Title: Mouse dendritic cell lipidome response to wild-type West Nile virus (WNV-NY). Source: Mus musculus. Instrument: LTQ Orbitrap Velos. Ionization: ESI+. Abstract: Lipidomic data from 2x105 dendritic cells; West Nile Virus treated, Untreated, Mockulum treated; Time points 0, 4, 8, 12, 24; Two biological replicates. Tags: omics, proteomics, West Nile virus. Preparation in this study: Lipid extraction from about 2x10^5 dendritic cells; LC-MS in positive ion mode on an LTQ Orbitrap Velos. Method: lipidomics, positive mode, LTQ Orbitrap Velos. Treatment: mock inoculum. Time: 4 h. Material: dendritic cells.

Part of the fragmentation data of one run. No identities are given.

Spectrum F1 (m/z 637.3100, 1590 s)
393.0892 = 7
525.1840 = 21
581.2476 = 100
637.3105 = 38

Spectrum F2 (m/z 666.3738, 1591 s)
215.1443 = 3
223.0532 = 4
271.2076 = 7
279.1163 = 10
335.1795 = 11
433.1573 = 7
453.1261 = 8
509.1888 = 42
565.2517 = 15
621.3145 = 100

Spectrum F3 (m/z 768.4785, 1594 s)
431.2807 = 14
433.2321 = 28
487.4256 = 29
488.3289 = 89
489.3485 = 87
523.5841 = 15
583.2133 = 21
627.5825 = 35
639.2955 = 100
696.4098 = 49
711.2321 = 11
712.5391 = 43
750.2094 = 19
751.4674 = 24

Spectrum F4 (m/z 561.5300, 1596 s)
246.2954 = 7
247.2612 = 6
263.3145 = 10
264.2712 = 20
265.2362 = 10
280.2745 = 67
281.2303 = 100
282.3235 = 53
333.2118 = 7
501.3920 = 5
505.3563 = 6
543.4232 = 36
544.5979 = 11
561.5258 = 70

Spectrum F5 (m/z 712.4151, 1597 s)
245.1801 = 4
263.2196 = 9
280.2248 = 34
433.1561 = 87
694.5769 = 12
695.4053 = 100
703.6696 = 6

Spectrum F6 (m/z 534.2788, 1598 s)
147.1177 = 3
185.9657 = 2
193.0432 = 3
215.1453 = 11
223.0535 = 11
243.1770 = 2
245.0000 = 7
271.2069 = 10
279.1160 = 23
280.2635 = 3
321.0307 = 24
335.1789 = 13
377.0941 = 36
433.1572 = 100

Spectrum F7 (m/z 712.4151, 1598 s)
245.2337 = 6
263.2219 = 8
280.2018 = 36
433.1336 = 100
434.1140 = 2
435.1523 = 2
694.5902 = 8
695.3955 = 100
696.3275 = 3
703.6309 = 3

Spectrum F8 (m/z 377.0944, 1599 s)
215.1337 = 4
223.0716 = 7
247.0647 = 3
279.1035 = 23
321.0171 = 100

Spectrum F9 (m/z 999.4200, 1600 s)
455.1249 = 100
455.7326 = 4
511.1693 = 72
887.2769 = 21
941.8981 = 3
942.7476 = 10
943.3948 = 92

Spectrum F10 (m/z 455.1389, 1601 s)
185.1818 = 23
203.1933 = 9
213.0785 = 15
241.1975 = 8
314.9966 = 9
375.2910 = 100
383.3633 = 8
391.1855 = 20
395.3427 = 17
399.2161 = 18
419.3407 = 8
436.5020 = 11
437.3793 = 53
438.2132 = 18

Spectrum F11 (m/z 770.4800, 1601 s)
337.2089 = 8
338.2200 = 33
490.2728 = 14
491.2306 = 19
629.5767 = 36
630.4454 = 11
631.0480 = 14
639.5907 = 9
640.5121 = 12
650.2778 = 9
714.2126 = 100
717.4840 = 8
752.4752 = 22
753.4053 = 20

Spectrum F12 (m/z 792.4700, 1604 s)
302.1968 = 81
303.2107 = 100
304.2620 = 43
455.1807 = 8
456.1491 = 7
511.2192 = 31
512.2388 = 44
513.2161 = 36
521.4147 = 17
549.5485 = 7
651.6058 = 13
652.6844 = 8
774.6309 = 12
792.4674 = 12

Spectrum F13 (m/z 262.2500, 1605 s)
121.1462 = 10
123.1064 = 11
133.0656 = 5
135.0481 = 6
137.1693 = 8
147.1096 = 6
149.1592 = 8
163.1299 = 9
165.1450 = 4
175.0884 = 5
177.1382 = 5
207.1459 = 6
219.2046 = 13
245.2148 = 100

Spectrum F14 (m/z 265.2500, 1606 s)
81.0321 = 6
96.1284 = 7
110.0517 = 7
123.1027 = 9
124.1464 = 10
137.1455 = 8
149.1380 = 7
151.1750 = 8
152.1564 = 6
163.1759 = 6
164.1774 = 11
165.1835 = 7
245.2090 = 12
247.2556 = 100

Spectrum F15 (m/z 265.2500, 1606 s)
95.1197 = 6
96.1211 = 6
110.0854 = 5
124.1027 = 9
125.1415 = 5
137.0927 = 7
151.1462 = 7
152.1880 = 10
163.0921 = 5
164.2051 = 6
165.2055 = 7
245.2533 = 6
246.2913 = 14
247.2485 = 100

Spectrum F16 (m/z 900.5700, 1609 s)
414.2597 = 8
468.2208 = 20
503.0592 = 19
560.3523 = 10
601.4852 = 7
621.2965 = 100
622.3976 = 8
623.3555 = 14
685.0802 = 24
792.5767 = 10
844.8713 = 9
873.2728 = 16
882.8552 = 14
883.8317 = 12

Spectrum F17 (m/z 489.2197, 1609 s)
117.0108 = 28
147.0217 = 35
165.0325 = 13
175.0166 = 5
231.0802 = 3
241.0641 = 4
254.9868 = 3
301.0629 = 6
321.0312 = 81
347.0833 = 8
377.0948 = 100
403.1500 = 5
433.1573 = 71
489.2205 = 64

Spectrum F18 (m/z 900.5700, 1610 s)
335.3328 = 21
467.3403 = 18
468.4102 = 39
540.2117 = 18
601.1754 = 23
605.6907 = 29
609.5691 = 18
621.4317 = 100
623.3781 = 23
629.7721 = 22
644.5486 = 18
750.3849 = 20
822.7155 = 24
883.6102 = 46

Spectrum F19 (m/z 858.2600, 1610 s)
281.2854 = 25
369.1989 = 50
547.4419 = 19
578.3069 = 32
579.4039 = 100
669.4356 = 23
671.1947 = 20
673.7827 = 43
718.1989 = 47
759.5425 = 20
802.4709 = 21
840.5037 = 44
841.1256 = 18
849.7634 = 43

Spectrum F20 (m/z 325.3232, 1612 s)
137.0341 = 6
191.1605 = 6
197.2012 = 8
211.1628 = 5
217.1510 = 12
235.2312 = 9
253.1266 = 100
265.2106 = 7
279.2047 = 14
280.2950 = 19
289.1488 = 8
297.1148 = 7
307.2719 = 64
308.2496 = 19

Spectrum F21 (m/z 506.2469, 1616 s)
367.1742 = 9
433.1935 = 9
450.3149 = 3
471.2587 = 3
474.2158 = 2
476.4444 = 2
487.4443 = 3
488.4076 = 20
489.2642 = 100

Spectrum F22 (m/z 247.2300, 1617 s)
121.0726 = 28
134.1451 = 30
135.0726 = 30
147.1207 = 28
148.0969 = 54
149.0904 = 33
150.0870 = 38
162.1638 = 84
163.0332 = 49
164.2035 = 35
176.1356 = 100
177.1199 = 58
190.1449 = 71
191.2357 = 45

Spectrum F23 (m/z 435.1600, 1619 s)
171.1502 = 15
216.0962 = 9
228.9738 = 10
244.9605 = 12
279.1172 = 7
280.0952 = 27
321.0420 = 18
322.0110 = 21
322.9850 = 10
377.1334 = 26
378.1142 = 100
379.1035 = 58
417.3536 = 8
418.3758 = 12

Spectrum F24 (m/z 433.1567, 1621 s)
215.1717 = 2
222.9876 = 3
244.9450 = 5
279.0435 = 8
321.0440 = 11
335.1226 = 7
377.1008 = 100
378.1294 = 2
433.1529 = 12

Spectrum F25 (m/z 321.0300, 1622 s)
83.0444 = 6
141.0523 = 2
146.9474 = 100
158.9903 = 3
161.0407 = 3
164.9914 = 9
174.9791 = 15
222.9580 = 21
236.9969 = 3
238.9915 = 6
241.0138 = 47
254.9426 = 17
265.1258 = 2
303.1132 = 6

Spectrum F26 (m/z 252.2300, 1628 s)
135.0679 = 12
151.0612 = 6
159.1998 = 6
160.0627 = 6
175.0088 = 8
178.1058 = 9
196.1001 = 6
207.2423 = 8
217.2263 = 18
224.2396 = 22
234.1238 = 45
235.2234 = 100
240.1703 = 9
243.2254 = 61

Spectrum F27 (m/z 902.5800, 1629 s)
516.4628 = 11
601.7386 = 13
603.6460 = 100
605.6635 = 17
690.5123 = 11
702.3213 = 27
844.2750 = 10
846.5804 = 21
847.4004 = 14
852.4222 = 22
858.2994 = 12
859.2991 = 14
884.4558 = 21
885.3367 = 16

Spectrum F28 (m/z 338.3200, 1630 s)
119.8875 = 20
120.0032 = 18
172.0078 = 57
186.0231 = 77
190.0181 = 32
212.0402 = 52
226.0547 = 100
240.0709 = 54
254.0870 = 22
280.2723 = 19
282.1151 = 46
296.1339 = 28
303.3102 = 19
321.2920 = 26

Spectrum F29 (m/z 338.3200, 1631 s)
186.0987 = 15
200.0865 = 13
212.0893 = 26
226.0280 = 28
240.1046 = 39
249.2356 = 14
254.1001 = 25
267.2253 = 18
282.2324 = 18
296.1837 = 16
302.2439 = 15
318.3039 = 19
320.3573 = 71
321.2748 = 100

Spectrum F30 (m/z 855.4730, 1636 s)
614.2290 = 11
669.5656 = 8
670.2787 = 53
726.2181 = 100
727.0516 = 5
782.6196 = 2

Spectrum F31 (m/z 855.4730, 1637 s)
614.0985 = 15
669.6141 = 7
670.2327 = 55
725.0461 = 5
726.2461 = 100
727.2845 = 2

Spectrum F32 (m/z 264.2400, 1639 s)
81.0828 = 5
95.0977 = 7
109.0792 = 9
123.1040 = 8
135.0968 = 5
137.1328 = 6
149.1695 = 9
150.1151 = 6
151.1578 = 6
163.1808 = 5
164.1196 = 9
166.1273 = 7
245.2381 = 16
246.2053 = 100

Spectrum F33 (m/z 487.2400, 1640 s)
217.0745 = 5
235.0913 = 55
281.0323 = 100
431.2203 = 16

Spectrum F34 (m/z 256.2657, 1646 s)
88.1182 = 82
97.1288 = 21
116.1110 = 51
130.1101 = 14
142.1492 = 19
158.2023 = 26
172.1586 = 17
181.1482 = 15
200.1988 = 33
212.1848 = 15
214.1326 = 24
220.1717 = 44
238.2334 = 100
239.1123 = 26

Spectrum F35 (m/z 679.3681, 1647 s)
220.2262 = 38
382.2513 = 42
399.3643 = 24
400.3811 = 23
511.4248 = 23
587.1459 = 28
590.4026 = 29
618.5076 = 23
622.3803 = 49
623.2968 = 58
629.2264 = 39
643.7151 = 35
661.6789 = 56
662.5265 = 100

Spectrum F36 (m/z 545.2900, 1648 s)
102.0933 = 16
114.9886 = 12
150.1205 = 12
217.0991 = 27
235.1113 = 100
268.9368 = 13
270.7471 = 13
275.8885 = 12
281.0721 = 63
332.7035 = 13
457.6543 = 13
487.2424 = 46
489.2180 = 61
509.3272 = 13

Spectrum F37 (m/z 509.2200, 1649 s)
104.1079 = 4
223.0537 = 100
241.0645 = 11
279.1167 = 38
297.1279 = 12
377.1877 = 3
397.0638 = 13
453.1264 = 99

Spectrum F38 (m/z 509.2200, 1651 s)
223.0080 = 10
279.1570 = 8
397.0327 = 6
452.3643 = 3
453.1494 = 100
454.1721 = 5
491.3581 = 4

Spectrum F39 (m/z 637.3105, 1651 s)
337.0258 = 5
393.0894 = 15
469.1213 = 3
525.1843 = 31
581.2478 = 100
637.3105 = 17

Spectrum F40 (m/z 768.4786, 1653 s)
376.2882 = 10
431.4400 = 14
432.3383 = 49
433.1728 = 20
487.2490 = 39
488.4293 = 100
489.3993 = 82
578.2439 = 12
627.5626 = 33
639.3868 = 13
674.9082 = 10
689.4789 = 9
713.4263 = 11
750.5013 = 19

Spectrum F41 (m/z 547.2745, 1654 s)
292.2896 = 26
293.1582 = 14
310.2947 = 9
319.1664 = 9
372.4467 = 8
433.1857 = 11
434.1849 = 16
483.3293 = 14
489.2851 = 26
491.2882 = 15
503.4971 = 13
529.4725 = 100
530.4634 = 60
538.7928 = 11

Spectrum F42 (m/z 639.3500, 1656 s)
147.1182 = 9
331.1336 = 5
337.0265 = 17
338.0296 = 19
339.0316 = 15
393.0899 = 16
394.0932 = 28
395.0942 = 25
470.1243 = 6
471.1262 = 7
526.1878 = 25
527.1905 = 52
582.2519 = 18
583.2535 = 100

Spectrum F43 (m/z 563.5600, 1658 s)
163.0898 = 18
280.3007 = 56
333.2117 = 23
501.5372 = 20
504.4153 = 20
507.2493 = 100
508.0964 = 24
509.7195 = 36
521.5802 = 27
527.3893 = 21
545.4551 = 72
546.3921 = 21
547.0106 = 19
552.1941 = 30

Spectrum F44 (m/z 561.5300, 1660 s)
263.2649 = 15
264.1753 = 15
280.2291 = 100
281.3118 = 68
282.3358 = 49
332.2690 = 9
333.3176 = 7
503.5093 = 6
505.1046 = 40
525.5930 = 6
526.5559 = 11
529.2866 = 8
543.5736 = 18
544.6333 = 51

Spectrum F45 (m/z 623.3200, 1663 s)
241.2889 = 6
272.2650 = 8
335.2613 = 7
336.2407 = 8
361.2254 = 7
417.1865 = 32
433.1237 = 11
434.1639 = 23
435.1947 = 11
510.3378 = 20
511.2528 = 28
566.2781 = 27
567.2984 = 100
614.9087 = 15

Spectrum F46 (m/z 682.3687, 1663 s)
159.0224 = 6
206.0594 = 19
215.0840 = 8
227.0846 = 9
256.1119 = 25
283.1472 = 30
312.1748 = 14
337.0244 = 7
371.1995 = 14
393.0903 = 18
525.1830 = 35
581.2473 = 100
637.3085 = 12
650.2412 = 5

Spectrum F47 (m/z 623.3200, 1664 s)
271.1713 = 6
272.2194 = 6
273.1943 = 8
336.1834 = 11
337.2330 = 10
417.1252 = 37
433.1388 = 11
434.2341 = 28
435.2166 = 14
510.2247 = 21
511.1900 = 33
566.3290 = 26
567.2915 = 100
614.9736 = 23

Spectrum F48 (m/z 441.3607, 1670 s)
297.2200 = 9
351.2990 = 10
369.3080 = 100
369.9179 = 5
387.2858 = 2
423.3500 = 50
424.1382 = 2

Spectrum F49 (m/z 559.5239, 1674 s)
184.2144 = 3
245.2231 = 10
262.2828 = 3
263.2360 = 15
280.2177 = 100
346.2416 = 3
402.3833 = 10
441.5343 = 2
524.5336 = 16
525.4401 = 10
542.6062 = 72

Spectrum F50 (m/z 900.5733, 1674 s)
282.8112 = 10
470.4333 = 7
509.2974 = 42
621.3736 = 100
622.2952 = 8
623.6301 = 8
630.3210 = 9
719.7941 = 9
769.5443 = 9
844.5857 = 24
857.8760 = 12
882.3510 = 21
883.8153 = 14
900.5612 = 72

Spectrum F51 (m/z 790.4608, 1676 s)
302.2773 = 48
343.2646 = 3
455.1890 = 7
511.1780 = 100
526.4680 = 3
572.3414 = 3
605.5955 = 10
639.3387 = 3
650.8805 = 3
680.3210 = 7
732.8595 = 2
772.4297 = 8
773.6888 = 4

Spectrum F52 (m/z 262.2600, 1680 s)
113.1343 = 7
121.1247 = 9
123.1612 = 13
135.0498 = 14
137.0928 = 7
149.1474 = 14
151.1759 = 14
161.1118 = 10
163.1470 = 25
165.0104 = 10
175.2075 = 15
179.2203 = 6
189.2050 = 13
245.2173 = 100

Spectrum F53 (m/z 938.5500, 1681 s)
393.0384 = 55
458.1807 = 32
472.5211 = 63
474.1162 = 23
476.1014 = 32
495.2592 = 28
506.2845 = 37
531.4325 = 36
590.3774 = 32
659.3041 = 100
720.5791 = 29
756.3495 = 49
855.7692 = 30
920.7329 = 51

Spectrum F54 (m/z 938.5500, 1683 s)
261.1854 = 17
318.2502 = 20
387.1941 = 22
455.3935 = 18
505.9414 = 20
581.4956 = 14
636.3691 = 19
657.4745 = 23
659.2035 = 100
660.3646 = 28
847.8405 = 31
900.5366 = 32
912.2662 = 54
920.6178 = 57

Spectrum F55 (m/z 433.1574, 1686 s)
215.1184 = 6
223.0872 = 4
244.9299 = 7
271.1591 = 3
279.0725 = 16
320.9962 = 21
322.9732 = 3
335.2381 = 17
377.0761 = 100
415.2890 = 4
416.3656 = 5

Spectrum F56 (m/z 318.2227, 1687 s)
189.0913 = 11
191.2130 = 14
203.1940 = 15
205.2102 = 17
206.1902 = 12
222.1424 = 20
250.1913 = 10
276.1766 = 14
283.2592 = 37
286.3288 = 9
290.1708 = 10
300.2304 = 52
301.3137 = 100
315.2612 = 18

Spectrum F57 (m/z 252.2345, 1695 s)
135.1258 = 6
136.1274 = 7
137.1266 = 6
150.1422 = 7
152.1627 = 4
164.0722 = 4
178.2195 = 4
191.2296 = 3
192.1621 = 7
193.1642 = 9
196.9333 = 3
234.2496 = 100
235.2663 = 12
252.2318 = 34

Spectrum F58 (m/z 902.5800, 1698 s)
511.3709 = 12
584.3029 = 26
588.4423 = 14
589.2282 = 17
592.3171 = 29
603.5616 = 100
622.3802 = 26
623.4865 = 22
646.0405 = 22
696.3970 = 16
702.3306 = 25
853.8245 = 20
867.7148 = 18
885.9587 = 36

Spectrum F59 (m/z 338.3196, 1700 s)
114.0578 = 9
212.0512 = 23
226.0651 = 29
240.1502 = 27
242.1187 = 15
249.1743 = 11
254.0910 = 15
267.2654 = 95
268.1829 = 16
282.2291 = 17
303.2989 = 29
318.3086 = 13
320.2320 = 29
321.2842 = 100

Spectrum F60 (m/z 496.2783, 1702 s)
184.0671 = 2
217.0029 = 17
226.1930 = 5
302.3067 = 26
355.3380 = 3
405.4168 = 2
406.4719 = 4
424.4159 = 6
451.4687 = 2
478.3892 = 19
479.4015 = 100

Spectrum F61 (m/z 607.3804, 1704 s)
377.2087 = 13
433.2602 = 49
488.4450 = 3
489.3725 = 100
551.3519 = 99
552.1290 = 2
589.4563 = 6

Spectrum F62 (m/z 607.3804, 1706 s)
377.1443 = 10
433.2198 = 43
489.2711 = 99
551.3018 = 100
552.3315 = 2
589.3748 = 6

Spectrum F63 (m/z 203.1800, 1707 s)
117.1298 = 3
119.0640 = 46
133.1122 = 100
147.0911 = 87
161.1340 = 38
175.1501 = 15

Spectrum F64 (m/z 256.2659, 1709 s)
100.0847 = 20
102.1223 = 100
125.0984 = 15
139.0834 = 19
144.1806 = 41
158.1894 = 17
172.1592 = 18
180.0661 = 31
198.2173 = 21
220.1771 = 17
221.2709 = 15
228.2515 = 16
238.1752 = 90
239.1279 = 22

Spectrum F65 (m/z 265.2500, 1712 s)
95.0861 = 2
107.0501 = 3
109.1021 = 2
111.0811 = 2
121.1013 = 1
124.1222 = 2
137.0638 = 1
137.1334 = 2
149.1322 = 2
226.7912 = 1
256.1983 = 1
265.2539 = 100

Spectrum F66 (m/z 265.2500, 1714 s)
81.1083 = 6
95.0998 = 7
97.1329 = 6
109.0895 = 7
123.0996 = 7
135.1078 = 5
149.1165 = 7
151.1027 = 8
163.1280 = 8
165.1679 = 6
177.2187 = 5
246.2402 = 16
247.2049 = 100
247.8472 = 8

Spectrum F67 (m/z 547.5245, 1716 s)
215.1593 = 9
263.2752 = 16
268.2948 = 37
280.3334 = 100
292.2798 = 12
311.3082 = 10
355.2121 = 8
434.2555 = 7
459.3975 = 14
488.3498 = 7
491.1930 = 8
529.3914 = 44
530.3859 = 50
531.1012 = 24

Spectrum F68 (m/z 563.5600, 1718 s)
280.2041 = 92
281.2371 = 30
282.3318 = 100
283.2809 = 35
284.3233 = 18
307.3545 = 21
403.3876 = 22
502.7448 = 21
503.3927 = 38
507.2527 = 22
545.4185 = 46
546.1891 = 26
546.9804 = 31
554.9243 = 77

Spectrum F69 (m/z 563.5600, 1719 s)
245.2415 = 18
280.2715 = 61
281.2157 = 14
282.1625 = 100
283.1398 = 19
284.2102 = 33
491.5662 = 11
503.3540 = 13
507.2312 = 15
509.7198 = 18
545.4745 = 38
546.3959 = 30
547.0500 = 11
554.8246 = 25

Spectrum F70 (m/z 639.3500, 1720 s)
331.1328 = 5
338.0297 = 3
377.0943 = 2
387.1955 = 4
393.0898 = 4
394.0929 = 7
395.0946 = 6
433.1582 = 7
526.1878 = 11
527.1907 = 26
582.2507 = 24
583.2535 = 100

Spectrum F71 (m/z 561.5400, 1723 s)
184.2060 = 4
245.2141 = 8
247.2450 = 4
263.2169 = 25
280.1741 = 100
282.3383 = 57
449.2069 = 5
503.2963 = 3
505.2143 = 8
509.4684 = 7
526.4450 = 4
527.5414 = 4
543.4949 = 10
544.4813 = 31

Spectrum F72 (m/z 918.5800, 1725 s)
311.2593 = 7
582.2030 = 3
637.2913 = 100
638.3208 = 37
639.2947 = 43
645.5107 = 2
829.4971 = 4
833.9738 = 2
873.3163 = 2
887.0228 = 3
887.7272 = 3
900.6630 = 12
901.5648 = 18

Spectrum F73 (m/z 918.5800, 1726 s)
280.2668 = 3
283.2288 = 8
581.2852 = 4
582.4377 = 7
583.2349 = 7
606.5616 = 4
637.3681 = 100
638.3938 = 57
639.3989 = 45
837.6438 = 4
873.4802 = 9
874.5251 = 6
900.2885 = 7
901.4706 = 13

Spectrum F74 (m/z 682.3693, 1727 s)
130.0873 = 2
228.1974 = 12
393.0886 = 3
525.1845 = 12
581.2474 = 100
637.3101 = 63

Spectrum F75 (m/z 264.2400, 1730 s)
95.0982 = 6
110.1093 = 6
121.0804 = 6
123.0856 = 9
124.0653 = 5
135.1441 = 6
149.1487 = 8
150.1054 = 8
163.1573 = 6
164.1997 = 7
166.1789 = 6
190.1268 = 6
245.2402 = 18
246.2007 = 100

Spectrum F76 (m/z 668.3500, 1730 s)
331.1331 = 25
369.1854 = 15
377.0944 = 16
387.1962 = 68
433.1576 = 100
511.1961 = 3
527.2000 = 3
583.2633 = 28
621.3146 = 3
623.3220 = 10
639.3259 = 87
668.3529 = 17

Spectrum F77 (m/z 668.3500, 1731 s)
387.1416 = 4
433.1545 = 12
583.2425 = 5
623.3216 = 15
639.3290 = 100

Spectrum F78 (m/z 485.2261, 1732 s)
215.0655 = 4
241.1381 = 12
271.1614 = 12
279.0732 = 3
335.1608 = 10
373.0982 = 5
417.1490 = 6
429.1486 = 100

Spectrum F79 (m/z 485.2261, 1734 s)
215.1115 = 4
241.1686 = 12
271.1263 = 11
279.0398 = 4
335.1378 = 10
373.0549 = 5
417.1351 = 5
429.1401 = 100

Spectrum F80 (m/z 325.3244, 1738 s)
123.1125 = 16
135.0988 = 14
179.1449 = 10
181.1345 = 11
191.1777 = 29
193.1503 = 10
205.1360 = 9
211.1913 = 11
219.2655 = 12
253.0469 = 12
269.2137 = 26
280.2739 = 48
289.3453 = 56
307.2403 = 100

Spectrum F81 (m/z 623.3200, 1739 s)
147.1179 = 4
148.1213 = 3
190.1689 = 1
244.9993 = 4
296.1158 = 1
321.0315 = 1
377.0953 = 2
378.0971 = 2
379.0982 = 1
433.1576 = 13
434.1605 = 23
435.1627 = 14
567.2563 = 1
623.3220 = 100

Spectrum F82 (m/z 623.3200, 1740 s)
271.1459 = 8
272.1467 = 8
336.2126 = 10
337.1682 = 7
361.0710 = 9
417.1346 = 42
433.2461 = 14
434.1952 = 25
435.2406 = 12
510.1751 = 23
511.1855 = 33
566.2717 = 35
567.2606 = 100
623.3157 = 81

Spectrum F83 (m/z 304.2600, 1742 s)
164.1895 = 7
175.1136 = 5
189.1025 = 6
206.1820 = 4
219.1763 = 9
244.2658 = 6
245.2662 = 10
248.3149 = 17
258.2941 = 9
262.8106 = 7
269.3042 = 19
286.2738 = 17
287.2816 = 100
288.1892 = 6

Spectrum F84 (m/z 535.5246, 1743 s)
184.1188 = 4
245.2519 = 6
256.1899 = 29
263.1997 = 14
280.2008 = 96
281.0829 = 21
433.0575 = 8
434.1171 = 17
463.4284 = 7
490.3162 = 5
503.1133 = 34
517.3790 = 11
519.0235 = 100
526.6163 = 4

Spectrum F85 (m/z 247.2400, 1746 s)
81.0573 = 16
95.0772 = 18
109.0419 = 20
121.0543 = 46
123.0473 = 20
135.0622 = 90
137.0491 = 19
149.0829 = 100
151.1104 = 25
163.0939 = 81
165.1020 = 26
177.1288 = 57
191.1311 = 46
205.1330 = 20

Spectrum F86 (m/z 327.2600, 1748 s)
95.0864 = 4
98.9851 = 18
121.1022 = 4
135.1179 = 4
174.9937 = 7
191.1810 = 13
201.1654 = 4
209.1918 = 17
227.2023 = 4
237.1869 = 9
255.1977 = 51
273.2083 = 100
309.2451 = 19
327.2556 = 84

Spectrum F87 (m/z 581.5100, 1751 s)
147.1181 = 2
239.0488 = 3
295.1120 = 2
337.0262 = 14
393.0896 = 33
469.1220 = 12
525.1843 = 100

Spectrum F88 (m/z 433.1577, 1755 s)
215.1711 = 6
223.0594 = 6
245.0435 = 8
271.2032 = 4
279.0689 = 16
319.0259 = 2
320.9438 = 44
322.8901 = 16
335.1241 = 21
344.8578 = 3
377.0550 = 100
378.0576 = 3
415.2519 = 13
416.3261 = 7

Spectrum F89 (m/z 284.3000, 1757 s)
150.1609 = 3
151.1723 = 3
164.1597 = 3
165.1707 = 3
171.2070 = 3
172.1396 = 4
185.1641 = 4
227.2364 = 4
228.2654 = 4
247.2922 = 9
248.2590 = 42
249.2428 = 55
266.2681 = 75
267.2942 = 100

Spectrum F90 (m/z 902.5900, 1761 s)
329.2203 = 77
451.3106 = 35
550.2113 = 44
603.6151 = 100
605.8202 = 32
621.2956 = 36
623.4631 = 33
768.6392 = 35
818.0630 = 60
846.6326 = 45
857.5920 = 47
866.5583 = 40
884.4407 = 37
885.7079 = 99

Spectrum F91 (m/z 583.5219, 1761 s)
147.1172 = 5
219.1748 = 5
239.0479 = 5
240.0518 = 4
337.0261 = 13
338.0288 = 18
339.0309 = 14
393.0897 = 11
394.0924 = 28
395.0943 = 26
470.1247 = 6
471.1277 = 14
526.1881 = 22
527.1897 = 100
